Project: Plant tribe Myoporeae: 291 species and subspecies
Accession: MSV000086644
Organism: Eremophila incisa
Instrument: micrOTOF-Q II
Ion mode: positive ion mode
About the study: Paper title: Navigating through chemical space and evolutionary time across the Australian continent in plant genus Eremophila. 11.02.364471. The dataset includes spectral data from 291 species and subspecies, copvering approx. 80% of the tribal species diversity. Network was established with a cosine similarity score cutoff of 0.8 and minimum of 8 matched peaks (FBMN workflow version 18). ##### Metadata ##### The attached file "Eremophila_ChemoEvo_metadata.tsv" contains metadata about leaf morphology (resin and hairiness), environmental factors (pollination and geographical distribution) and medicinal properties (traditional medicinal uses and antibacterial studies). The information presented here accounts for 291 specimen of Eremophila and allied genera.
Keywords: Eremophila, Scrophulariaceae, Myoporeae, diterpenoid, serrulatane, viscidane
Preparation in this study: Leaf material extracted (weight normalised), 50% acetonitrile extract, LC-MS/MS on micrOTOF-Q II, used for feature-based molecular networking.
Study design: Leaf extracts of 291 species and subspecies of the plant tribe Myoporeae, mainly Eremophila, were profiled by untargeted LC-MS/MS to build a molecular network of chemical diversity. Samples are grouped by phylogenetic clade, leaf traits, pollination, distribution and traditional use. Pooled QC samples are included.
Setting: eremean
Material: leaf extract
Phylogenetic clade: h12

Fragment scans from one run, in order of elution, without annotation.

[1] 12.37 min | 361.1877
93.0720;12.5%  117.0657;5.8%  119.0968;5.9%  121.0639;27.3%
121.1021;15.0%  135.0836;7.5%  136.1055;7.4%  147.0814;100.0%
148.0883;17.7%  159.0823;6.1%  159.1710;6.8%  161.0945;10.7%
173.1143;6.9%  179.1087;6.6%  245.1252;6.3%  255.1729;8.6%
255.2138;6.0%  283.1746;12.2%

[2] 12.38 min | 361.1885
89.0600;4.2%  93.0709;10.4%  107.0880;4.5%  119.0853;5.6%
121.0653;24.1%  121.1008;23.2%  131.0834;4.8%  133.0981;5.0%
135.1205;3.8%  147.0796;100.0%  148.0818;10.4%  149.0953;4.8%
161.0997;4.0%  187.1084;6.1%  227.1439;6.3%  255.1696;4.4%
265.1576;3.3%  283.1671;7.4%

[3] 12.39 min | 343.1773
93.0709;35.9%  105.0691;23.5%  107.0882;19.3%  117.0671;42.1%
119.0870;26.2%  121.0641;16.3%  121.1005;23.1%  131.0848;95.4%
133.0972;14.1%  145.1026;36.2%  147.0807;78.1%  148.0836;14.5%
149.0950;18.9%  173.1309;100.0%  185.1294;18.4%  211.1440;12.8%
219.1386;27.8%  267.1731;23.9%

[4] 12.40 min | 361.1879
93.0692;15.3%  95.0838;3.6%  119.0862;3.5%  121.0650;29.6%
121.1007;25.9%  122.0665;3.4%  122.1046;3.4%  135.1133;5.3%
147.0797;100.0%  148.0837;6.7%  149.0932;5.1%  171.1155;3.3%
187.1113;3.4%  201.1259;6.0%  255.1695;7.4%  265.1573;3.8%
283.1703;4.9%  315.1950;3.7%

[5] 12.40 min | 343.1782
93.0703;30.8%  95.0852;16.5%  105.0695;22.8%  107.0840;18.2%
117.0690;50.7%  119.0850;28.6%  121.0629;25.0%  121.1003;40.5%
131.0842;100.0%  135.0797;17.2%  145.1012;43.7%  147.0803;77.4%
157.1010;16.9%  173.1336;90.6%  185.1276;19.6%  211.1169;17.7%
219.1373;17.7%  267.1737;32.1%

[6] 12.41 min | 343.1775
93.0698;29.6%  105.0705;15.8%  107.0857;19.3%  117.0699;33.1%
119.0835;26.9%  121.0634;21.4%  121.0991;19.1%  131.0856;66.8%
145.1010;33.6%  147.0802;58.9%  159.1149;12.9%  173.1321;100.0%
177.0928;11.5%  185.1336;14.0%  211.1135;10.2%  219.1405;18.5%
239.1781;10.7%  267.1750;25.0%

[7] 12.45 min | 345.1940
93.0700;26.7%  105.0702;16.6%  107.0864;20.2%  117.0706;29.4%
119.0872;14.0%  121.0643;18.8%  121.1002;22.2%  131.0853;88.7%
145.1004;58.2%  147.0789;26.5%  151.1110;17.7%  173.1327;100.0%
174.1361;12.9%  185.1333;15.5%  219.1350;13.8%  239.1815;14.9%
267.1730;26.3%  269.1938;13.9%

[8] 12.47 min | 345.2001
93.0703;28.9%  105.0690;34.3%  107.0831;17.4%  117.0686;42.7%
119.0860;22.1%  121.0639;21.8%  121.1021;17.8%  131.0859;100.0%
132.0899;16.3%  145.1001;51.8%  147.0809;25.5%  149.0939;14.7%
157.1016;17.9%  159.1173;13.2%  171.1139;14.3%  173.1310;89.7%
267.1721;15.8%  269.1897;14.2%

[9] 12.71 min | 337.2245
93.0704;34.7%  95.0871;21.3%  105.0704;60.6%  107.0833;30.7%
109.1019;21.9%  119.0848;100.0%  121.1030;31.2%  133.1020;39.1%
143.0835;19.3%  145.0971;21.8%  157.1014;23.4%  159.1156;61.2%
161.1314;60.9%  162.1340;20.6%  171.1151;19.6%  185.1352;27.0%
197.1307;35.1%  215.1387;26.9%

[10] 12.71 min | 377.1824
95.0843;4.9%  143.0815;5.1%  147.0802;11.4%  185.0980;5.5%
203.1080;9.8%  205.0874;6.7%  231.1026;5.4%  231.1289;6.6%
249.1134;100.0%  250.1170;18.3%  253.1606;7.8%  271.1702;6.3%
281.1490;5.2%  283.1683;5.2%  299.1594;8.1%  317.1631;9.4%
345.1670;12.1%  346.2036;5.1%

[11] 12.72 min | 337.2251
71.0490;19.3%  93.0663;29.9%  105.0686;44.7%  107.0861;28.9%
119.0850;100.0%  121.0611;15.4%  121.1022;27.3%  123.0786;20.5%
123.1167;17.2%  133.1025;36.4%  145.1000;31.6%  159.1163;52.4%
161.1331;53.0%  169.1202;16.9%  171.1167;20.9%  185.1324;22.0%
197.1248;30.8%  215.1413;27.2%

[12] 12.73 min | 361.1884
81.0688;17.2%  93.0686;26.0%  121.0633;43.3%  121.1010;25.7%
131.0848;20.5%  133.1016;22.2%  147.0794;100.0%  149.0915;21.6%
157.0985;26.1%  161.0951;21.3%  185.0965;17.3%  187.1089;51.5%
203.1088;17.6%  215.1078;31.8%  227.1767;22.5%  233.1130;27.3%
255.1792;48.9%  283.1659;59.6%

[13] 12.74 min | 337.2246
81.0676;16.2%  93.0696;35.7%  105.0693;40.9%  107.0859;17.2%
109.1013;13.1%  119.0855;100.0%  120.0887;18.3%  121.1011;17.7%
133.1026;32.2%  145.0999;22.1%  157.0988;14.3%  159.1159;44.8%
161.1330;45.2%  162.1319;14.0%  171.1176;17.3%  197.1299;33.8%
199.1515;12.8%  215.1402;24.8%

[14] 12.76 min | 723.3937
285.1826;7.4%  311.1663;27.4%  312.1673;12.9%  313.1783;7.1%
315.1996;9.3%  329.1735;77.6%  330.1767;29.7%  331.1890;100.0%
332.1932;20.2%  343.1879;17.5%  344.1924;7.2%  345.2065;21.6%
347.1872;13.9%  349.2019;17.2%  361.1994;51.0%  362.2016;13.1%
363.2164;60.4%  364.2184;13.5%

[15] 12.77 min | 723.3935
283.1692;9.9%  285.1895;6.4%  295.1643;7.1%  311.1658;25.4%
312.1659;9.9%  315.1989;5.9%  329.1761;74.4%  330.1771;20.8%
331.1885;100.0%  332.1958;16.8%  343.1907;13.3%  345.2067;21.8%
347.1857;8.4%  349.1985;18.7%  361.1994;38.0%  362.2058;12.7%
363.2163;50.9%  364.2200;8.8%

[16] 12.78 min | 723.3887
283.1683;9.9%  285.1833;6.5%  311.1638;19.9%  312.1661;6.7%
315.1906;4.8%  317.2145;6.6%  329.1749;58.9%  330.1820;16.4%
331.1893;100.0%  332.1926;19.8%  343.1922;7.6%  345.2056;21.0%
347.1784;8.8%  349.1989;17.3%  361.1939;29.1%  362.2004;10.1%
363.2165;60.4%  364.2159;9.4%

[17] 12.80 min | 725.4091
285.1830;6.9%  295.1621;5.9%  301.2121;6.1%  311.1651;8.8%
312.1590;4.6%  313.1844;4.8%  315.1901;5.7%  317.2117;5.4%
329.1723;19.5%  330.1750;10.0%  331.1891;100.0%  332.1924;28.8%
345.2058;24.9%  346.2055;6.1%  349.1983;23.2%  361.2032;6.7%
363.2177;46.2%  364.2180;14.3%

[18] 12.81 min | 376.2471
57.0657;11.6%  87.0308;10.4%  95.0484;21.5%  121.0627;10.6%
171.1137;10.6%  183.1225;11.1%  187.1078;10.9%  209.1313;39.7%
229.1529;12.2%  249.1115;100.0%  250.1117;17.9%  292.2072;43.6%
293.1829;72.0%  302.1819;70.2%  302.2340;16.0%  317.1783;14.0%
345.1647;24.4%  358.2512;13.7%

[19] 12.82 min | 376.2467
81.0629;7.5%  189.1269;7.2%  209.1316;38.6%  210.1301;11.3%
218.1262;16.4%  227.1653;9.0%  249.1122;53.8%  250.1213;15.1%
275.1884;13.0%  283.1696;7.3%  292.2014;64.4%  293.1851;78.9%
294.1964;7.2%  302.1840;100.0%  303.1943;18.8%  345.1642;15.5%
358.2508;16.7%  359.2443;9.6%

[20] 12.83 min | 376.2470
125.0692;5.3%  203.1071;4.1%  208.1426;5.1%  209.1281;31.8%
210.1346;4.8%  218.1277;7.6%  219.1153;4.8%  249.1125;26.6%
275.1701;10.2%  276.1880;5.2%  292.2009;48.4%  293.1888;42.2%
294.1887;9.8%  302.1852;100.0%  303.1901;19.4%  348.2541;4.2%
358.2505;22.3%  359.2451;4.5%

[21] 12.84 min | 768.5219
376.2596;100.0%  377.2615;25.6%  377.3439;4.0%  393.2864;77.9%
394.2875;14.6%  395.2820;3.8%  440.1423;4.2%

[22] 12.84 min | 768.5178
376.2585;100.0%  377.2606;25.1%  378.2654;3.6%  393.2871;79.7%
393.4058;4.9%  394.2909;21.0%  395.2617;4.7%  552.4320;3.0%

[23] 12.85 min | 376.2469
126.0544;5.9%  208.1442;3.8%  209.1290;37.4%  210.1286;8.5%
218.1290;9.3%  219.1094;3.7%  249.1069;6.9%  275.1809;9.7%
276.1906;4.1%  292.2018;56.5%  293.1884;58.5%  294.1909;15.4%
294.2609;3.5%  302.1874;100.0%  303.1907;22.5%  358.2476;16.8%
359.2601;4.1%

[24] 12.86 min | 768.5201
255.1248;2.2%  376.2583;100.0%  377.2637;20.9%  393.2849;68.1%
394.2812;22.8%  395.2776;2.4%  537.7184;2.4%  655.3810;2.2%

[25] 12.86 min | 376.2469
208.1408;9.8%  209.1307;33.3%  210.1284;8.7%  218.1284;12.4%
219.1138;8.9%  249.1101;9.5%  274.1907;5.3%  275.1747;12.3%
292.2043;65.7%  293.1875;60.6%  294.1870;10.8%  302.1871;100.0%
303.1913;26.4%  358.2501;16.2%  359.2628;8.6%

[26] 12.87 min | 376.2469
57.0700;4.6%  125.0691;4.8%  209.1265;42.9%  210.1285;5.4%
218.1219;10.2%  219.1096;7.3%  225.1643;4.6%  249.1127;8.8%
275.1747;16.2%  292.2020;70.6%  293.1867;66.9%  294.1919;16.5%
302.1854;100.0%  303.1846;18.7%  358.2518;11.1%  359.2596;4.5%

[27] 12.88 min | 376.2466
57.0689;4.9%  191.1355;4.0%  208.1514;5.0%  209.1287;39.8%
210.1195;6.7%  218.1268;5.9%  218.1622;4.1%  219.1125;8.5%
249.1107;7.3%  275.1754;12.1%  292.1999;54.7%  293.1899;62.0%
294.1961;11.2%  302.1841;100.0%  303.1893;11.3%  358.2469;21.9%
359.2697;3.9%

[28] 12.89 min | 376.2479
85.0667;4.1%  126.0539;4.7%  201.1224;4.2%  209.1272;34.2%
210.1310;6.2%  218.1286;10.7%  219.1171;6.5%  249.1168;5.9%
275.1748;14.8%  292.2043;67.3%  293.1887;55.7%  294.1800;9.8%
302.1868;100.0%  303.1915;17.1%  358.2544;11.8%  359.2383;8.8%

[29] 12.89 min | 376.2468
125.0760;5.5%  203.1037;4.3%  208.1416;6.0%  209.1288;28.5%
210.1115;7.0%  218.1297;9.5%  219.1250;4.1%  249.1135;5.5%
275.1742;27.6%  292.2001;78.1%  293.1888;82.3%  294.1898;15.9%
302.1852;100.0%  303.1834;22.2%  358.2473;18.3%  359.2590;5.4%

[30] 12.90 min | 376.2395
126.0527;8.5%  159.1230;5.1%  209.1274;43.5%  210.1320;10.8%
218.1257;11.5%  233.1212;7.1%  275.1872;14.5%  276.1917;5.9%
292.2010;66.8%  292.2818;5.1%  293.1913;71.2%  294.1892;9.7%
302.1844;100.0%  303.1865;14.4%  303.2397;5.1%  304.1943;7.8%
358.2549;20.3%  359.2425;10.1%
